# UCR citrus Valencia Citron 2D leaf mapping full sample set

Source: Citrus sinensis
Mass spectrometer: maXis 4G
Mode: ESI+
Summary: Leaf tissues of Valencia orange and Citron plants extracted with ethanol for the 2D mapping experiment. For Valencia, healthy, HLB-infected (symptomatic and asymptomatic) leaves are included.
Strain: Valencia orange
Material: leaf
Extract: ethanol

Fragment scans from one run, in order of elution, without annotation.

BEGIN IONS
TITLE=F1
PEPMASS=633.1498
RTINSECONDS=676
223.0634 3
224.0657 2
225.0479 2
299.0640 2
357.0690 3
371.1041 3
372.1052 3
373.1000 6
447.1166 2
633.1505 100
END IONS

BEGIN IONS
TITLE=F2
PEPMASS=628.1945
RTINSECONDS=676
223.0643 36
225.0427 54
285.0096 51
297.0841 32
299.0595 61
355.0707 78
371.1025 100
372.1006 38
373.0965 23
445.1181 24
END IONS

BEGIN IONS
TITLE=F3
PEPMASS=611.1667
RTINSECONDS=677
223.0623 47
225.0434 96
266.9955 23
285.0094 76
286.0123 26
299.0644 45
355.0678 100
356.0702 21
371.0997 65
372.0995 27
END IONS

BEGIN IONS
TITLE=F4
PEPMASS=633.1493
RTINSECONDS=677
223.0604 2
286.0084 2
287.0102 2
297.0842 2
299.0716 2
357.0668 2
372.0994 3
373.0991 4
447.1158 2
633.1496 100
END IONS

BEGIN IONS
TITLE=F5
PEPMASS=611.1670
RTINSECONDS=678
167.0517 22
223.0622 26
266.9935 22
285.0109 47
286.0189 22
299.0663 32
355.0688 75
357.0739 33
371.1019 100
372.0996 72
END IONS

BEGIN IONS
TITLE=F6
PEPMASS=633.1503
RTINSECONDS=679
223.0635 3
225.0525 2
249.0052 2
286.0114 2
358.0580 2
371.1013 4
372.0998 2
373.0990 4
374.1039 2
633.1478 100
END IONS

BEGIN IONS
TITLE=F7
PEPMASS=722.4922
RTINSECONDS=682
327.0736 10
439.2044 22
495.2592 17
551.3240 29
552.3267 9
607.3949 15
663.4429 31
665.4778 12
685.4342 100
686.4478 31
END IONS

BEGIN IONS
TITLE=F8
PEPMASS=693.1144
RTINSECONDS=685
116.9889 8
160.8883 8
162.8951 8
217.0011 8
350.9475 11
357.0415 8
616.7888 7
644.8360 7
649.6175 7
693.1149 100
END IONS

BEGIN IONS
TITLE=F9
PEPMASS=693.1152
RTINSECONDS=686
169.0275 7
245.1760 7
360.0326 7
435.7523 8
493.0725 13
529.9628 8
663.4846 7
685.4351 8
691.4279 9
693.1112 100
END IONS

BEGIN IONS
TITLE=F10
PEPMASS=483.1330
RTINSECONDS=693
80.9449 4
210.0090 4
225.0490 5
226.0403 4
269.9726 5
301.0693 5
336.0833 4
371.1007 6
424.7314 3
483.1321 100
END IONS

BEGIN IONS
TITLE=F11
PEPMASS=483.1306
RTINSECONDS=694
82.9453 5
167.0314 9
227.0559 8
286.9503 8
300.0608 7
301.0572 5
416.4890 8
417.0539 9
445.8644 8
483.1348 100
END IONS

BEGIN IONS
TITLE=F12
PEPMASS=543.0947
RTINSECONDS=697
80.9467 24
81.0310 14
117.0864 11
185.8815 9
190.8987 11
282.0485 9
301.0532 21
371.2428 9
407.8867 9
543.0966 100
END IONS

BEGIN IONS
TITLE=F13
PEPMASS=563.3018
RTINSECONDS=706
406.2125 6
419.2233 16
433.2009 6
433.2461 10
434.2498 14
435.2533 24
447.2188 7
461.2334 8
535.2689 7
563.3034 100
END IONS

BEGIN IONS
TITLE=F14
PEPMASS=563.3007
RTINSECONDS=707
369.4199 10
405.2124 18
421.2445 15
433.2306 17
435.2723 13
436.2545 14
447.2165 31
462.2497 12
520.2457 15
563.2970 100
END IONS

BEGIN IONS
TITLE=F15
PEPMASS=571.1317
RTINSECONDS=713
167.0588 2
170.0307 2
362.0401 2
421.9905 2
543.1052 6
544.1067 2
545.1000 2
567.8748 4
569.4664 2
571.1320 100
END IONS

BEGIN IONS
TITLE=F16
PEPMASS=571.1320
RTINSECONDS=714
173.1532 2
223.0637 3
299.0562 3
300.0643 2
318.2325 3
357.0725 3
505.0855 2
538.9131 4
543.0964 5
571.1301 100
END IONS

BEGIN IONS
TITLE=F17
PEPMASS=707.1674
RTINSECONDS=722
223.0551 2
281.0509 2
285.0093 3
285.0594 2
301.0604 2
356.0842 3
357.0600 4
372.1003 2
447.1171 3
707.1669 100
END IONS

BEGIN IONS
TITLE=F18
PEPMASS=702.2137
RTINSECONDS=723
223.0652 40
225.0444 97
285.0107 62
299.0609 73
355.0692 66
359.0283 50
371.1020 100
372.0999 39
429.0836 36
445.1209 47
END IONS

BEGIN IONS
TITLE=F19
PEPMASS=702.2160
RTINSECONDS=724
223.0678 38
225.0440 78
226.0410 25
285.0102 56
299.0592 63
355.0701 93
371.1032 100
373.0979 24
429.0843 23
445.1183 43
END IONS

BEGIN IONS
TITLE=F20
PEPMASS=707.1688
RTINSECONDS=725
225.0441 3
285.0114 1
356.0713 2
357.0687 2
371.0978 2
373.0960 3
431.0978 2
446.1272 2
447.1273 3
707.1693 100
END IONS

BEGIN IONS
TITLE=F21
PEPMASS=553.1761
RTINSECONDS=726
225.0417 3
340.7442 3
342.7900 4
344.0326 3
372.8182 3
528.0075 5
537.4712 4
550.6328 12
551.5517 5
553.1766 100
END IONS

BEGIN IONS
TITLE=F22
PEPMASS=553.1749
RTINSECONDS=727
162.9042 6
225.0420 7
319.0807 5
354.1375 4
425.2968 4
537.0017 7
550.6357 5
551.0506 5
551.5485 6
553.1756 100
END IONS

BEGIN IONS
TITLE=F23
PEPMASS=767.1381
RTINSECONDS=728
102.0644 8
149.0350 8
169.0892 10
227.0388 7
282.9780 8
440.8189 8
627.8325 9
753.3516 8
764.2299 8
767.1324 100
END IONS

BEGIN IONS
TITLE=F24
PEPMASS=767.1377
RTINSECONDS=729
149.0620 8
160.9720 7
197.0144 7
225.0403 7
245.0640 6
453.2295 8
470.0406 9
637.4859 6
751.5339 9
767.1423 100
END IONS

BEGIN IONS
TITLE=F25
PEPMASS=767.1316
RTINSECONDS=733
191.0078 7
202.9990 7
213.1450 7
276.2117 8
308.1848 8
546.3546 10
763.8567 8
764.5256 8
765.5023 8
767.1346 100
END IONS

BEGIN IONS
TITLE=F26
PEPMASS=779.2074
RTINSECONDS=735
99.0814 10
223.0673 13
225.0434 15
355.0716 15
355.3509 12
357.0876 10
371.1028 33
417.2245 10
504.1031 10
779.2050 100
END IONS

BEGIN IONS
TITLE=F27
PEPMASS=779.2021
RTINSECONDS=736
223.0655 18
225.0417 21
225.9621 10
284.0209 11
297.0758 12
355.0481 12
371.0952 23
372.1046 24
446.1377 12
779.2072 100
END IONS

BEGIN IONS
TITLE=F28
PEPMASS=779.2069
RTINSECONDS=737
149.0424 9
223.0609 12
226.0436 10
282.0525 7
285.0078 9
355.0735 9
371.1037 10
372.1010 29
447.1181 11
779.2109 100
END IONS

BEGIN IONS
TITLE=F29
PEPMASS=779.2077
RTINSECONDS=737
149.0459 5
168.0393 7
225.0456 8
300.0694 9
355.0639 7
371.0985 14
372.0996 11
373.1008 13
447.1224 10
779.2062 100
END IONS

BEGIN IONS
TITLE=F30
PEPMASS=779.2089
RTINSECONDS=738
285.0035 10
286.0159 11
299.0610 17
371.1011 18
372.1038 17
373.0978 15
445.1255 14
446.1249 11
447.1202 18
779.2119 100
END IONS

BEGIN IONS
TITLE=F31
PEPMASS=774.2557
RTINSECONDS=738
207.0374 42
223.0614 41
225.0428 64
281.0545 33
299.0633 52
355.0672 59
357.0723 32
371.1015 100
372.1017 46
445.1157 34
END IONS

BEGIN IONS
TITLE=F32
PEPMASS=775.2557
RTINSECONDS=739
225.0427 39
285.0133 27
299.0606 65
355.0668 36
359.0309 28
360.0228 37
371.1007 100
373.0941 27
429.0831 29
445.1141 31
END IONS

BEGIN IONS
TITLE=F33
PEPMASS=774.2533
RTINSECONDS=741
223.0634 22
281.0517 16
285.0195 19
297.0804 19
299.0636 42
355.0627 28
357.0652 16
371.0994 100
372.0958 33
445.1198 39
END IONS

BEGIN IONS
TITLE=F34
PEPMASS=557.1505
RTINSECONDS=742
167.0630 12
173.9919 9
267.9988 13
286.0223 9
299.0640 9
300.0477 10
301.0591 13
343.0209 9
373.0934 10
557.1549 100
END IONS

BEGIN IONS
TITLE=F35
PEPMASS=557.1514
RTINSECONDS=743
80.9451 2
225.0404 3
225.0660 6
227.0403 5
229.0219 3
342.7648 2
357.0610 4
373.0955 4
447.1161 2
557.1524 100
END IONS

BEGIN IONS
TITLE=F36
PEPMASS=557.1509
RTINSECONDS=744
223.0586 3
225.0354 3
284.0390 2
301.0649 3
357.0591 4
373.1110 3
374.0950 3
447.1086 3
508.9637 2
557.1514 100
END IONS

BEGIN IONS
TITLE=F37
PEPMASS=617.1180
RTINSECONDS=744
226.0277 6
227.0180 6
230.0027 6
270.9291 5
284.0282 7
298.0838 6
299.0648 25
301.0624 8
301.0912 6
617.1172 100
END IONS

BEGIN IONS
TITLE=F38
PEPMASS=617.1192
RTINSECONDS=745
223.0671 3
224.0648 3
226.0622 2
281.0521 2
297.0876 3
299.0660 4
301.0644 4
356.0725 5
357.0614 4
617.1183 100
END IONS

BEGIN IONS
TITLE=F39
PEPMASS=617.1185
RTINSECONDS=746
200.0147 3
215.9974 3
225.0457 3
265.0782 4
285.0392 3
302.8227 5
356.0728 3
357.0704 4
572.9584 3
617.1161 100
END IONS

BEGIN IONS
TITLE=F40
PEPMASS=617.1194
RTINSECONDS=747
168.0294 5
173.9881 11
225.0439 10
287.0048 7
297.0883 7
298.0850 6
299.0607 9
301.0542 8
355.0736 11
617.1193 100
END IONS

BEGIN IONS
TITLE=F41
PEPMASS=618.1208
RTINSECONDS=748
223.0714 15
225.0285 12
227.0630 13
234.1216 13
293.1107 13
355.0922 13
372.0980 12
452.2648 15
550.7079 15
618.1222 100
END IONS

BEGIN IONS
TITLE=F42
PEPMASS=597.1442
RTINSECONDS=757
282.2799 5
287.0135 5
299.0594 10
328.2238 7
329.1869 5
356.0836 5
561.1484 5
580.1721 5
590.7863 6
597.1499 100
END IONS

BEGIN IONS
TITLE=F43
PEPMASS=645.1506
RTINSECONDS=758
91.0575 42
241.0949 37
282.0508 38
299.0634 44
300.0591 40
355.0790 38
357.0740 100
514.8704 34
609.7889 40
617.1207 86
END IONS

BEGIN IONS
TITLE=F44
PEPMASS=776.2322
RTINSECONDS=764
223.0626 38
225.0422 41
285.0088 51
299.0616 97
355.0712 71
356.0685 38
359.0275 41
371.1007 100
372.1027 35
445.1170 36
END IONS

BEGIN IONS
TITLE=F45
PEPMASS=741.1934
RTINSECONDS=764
149.0422 24
167.0538 21
225.0420 15
239.0951 19
299.0613 100
300.0638 21
344.9757 17
359.0274 25
429.0861 18
503.1077 29
END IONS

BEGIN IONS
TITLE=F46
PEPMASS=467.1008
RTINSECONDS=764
169.0529 5
225.0347 3
284.8118 5
295.0986 3
295.9350 3
337.1627 3
360.0136 3
373.0894 3
451.3220 3
467.0984 100
END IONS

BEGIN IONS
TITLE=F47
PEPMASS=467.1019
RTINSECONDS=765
218.9593 3
225.0430 3
298.0868 3
361.0279 4
431.0867 2
453.2055 2
467.1005 100
END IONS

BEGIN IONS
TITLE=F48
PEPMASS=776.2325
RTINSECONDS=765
223.0622 43
225.0424 62
281.0531 23
299.0616 48
355.0685 100
356.0714 21
359.0295 31
371.1021 53
372.1034 43
503.1051 21
END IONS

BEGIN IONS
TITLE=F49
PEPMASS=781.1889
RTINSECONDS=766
227.0211 3
299.0590 6
301.0652 3
355.0660 3
356.0862 5
371.0946 7
372.1009 7
373.1010 6
446.1225 4
781.1897 100
END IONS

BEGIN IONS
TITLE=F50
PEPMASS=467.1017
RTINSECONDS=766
90.9769 4
253.1196 4
295.7802 3
299.1651 3
315.0063 5
329.7813 3
361.0292 3
409.1164 4
449.3643 4
467.1025 100
END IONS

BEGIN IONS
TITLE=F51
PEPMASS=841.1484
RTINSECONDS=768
175.1299 7
327.7952 7
507.4124 6
564.0735 7
567.0905 7
580.1098 6
651.3907 6
786.1221 6
839.1914 25
841.1520 100
END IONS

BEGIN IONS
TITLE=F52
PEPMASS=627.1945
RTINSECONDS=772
119.0042 6
190.9039 9
225.0469 14
282.0611 6
285.0102 7
295.1159 8
441.1805 6
478.0693 6
625.2283 8
627.1905 100
END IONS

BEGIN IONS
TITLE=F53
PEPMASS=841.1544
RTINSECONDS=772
149.0477 12
151.0099 12
169.0546 12
299.0591 22
315.0009 12
337.1940 11
497.3182 12
565.0734 11
839.1623 30
841.1497 100
END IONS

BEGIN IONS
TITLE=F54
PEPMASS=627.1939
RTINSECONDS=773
225.0399 4
226.0436 3
227.0414 5
291.1331 4
357.0726 3
358.0697 3
371.1141 3
624.1963 3
625.2447 3
627.1937 100
END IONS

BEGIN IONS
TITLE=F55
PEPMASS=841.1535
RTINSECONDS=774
163.0706 11
271.9277 18
355.0886 11
575.2712 14
657.0275 12
685.7125 11
838.7191 11
838.7599 13
839.1792 17
841.1572 100
END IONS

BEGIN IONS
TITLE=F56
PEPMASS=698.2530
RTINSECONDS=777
149.0466 41
221.0855 37
225.0413 48
226.0463 33
239.0944 100
295.1008 65
299.0598 27
369.1200 41
371.1192 26
443.1412 22
END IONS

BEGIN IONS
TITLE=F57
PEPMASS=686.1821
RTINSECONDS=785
223.0623 41
225.0432 93
226.0404 35
285.0069 29
297.0847 61
299.0595 100
355.0738 75
371.1007 91
372.1040 50
686.1840 71
END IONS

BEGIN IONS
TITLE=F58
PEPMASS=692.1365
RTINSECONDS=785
224.0650 16
225.0597 23
267.0006 21
283.0282 14
299.0612 18
300.0577 23
357.0689 17
689.1846 14
689.2155 14
692.1367 100
END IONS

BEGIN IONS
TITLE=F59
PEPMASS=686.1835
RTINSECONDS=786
223.0603 50
225.0443 67
297.0844 47
299.0584 70
355.0698 63
356.0693 34
371.1014 100
372.0994 31
429.0945 34
686.1796 59
END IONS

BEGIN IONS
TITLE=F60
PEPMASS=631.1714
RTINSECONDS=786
210.0132 10
223.0672 11
282.0503 7
301.0612 7
356.0717 12
357.0667 9
371.0945 15
372.0963 10
373.0953 15
631.1686 100
END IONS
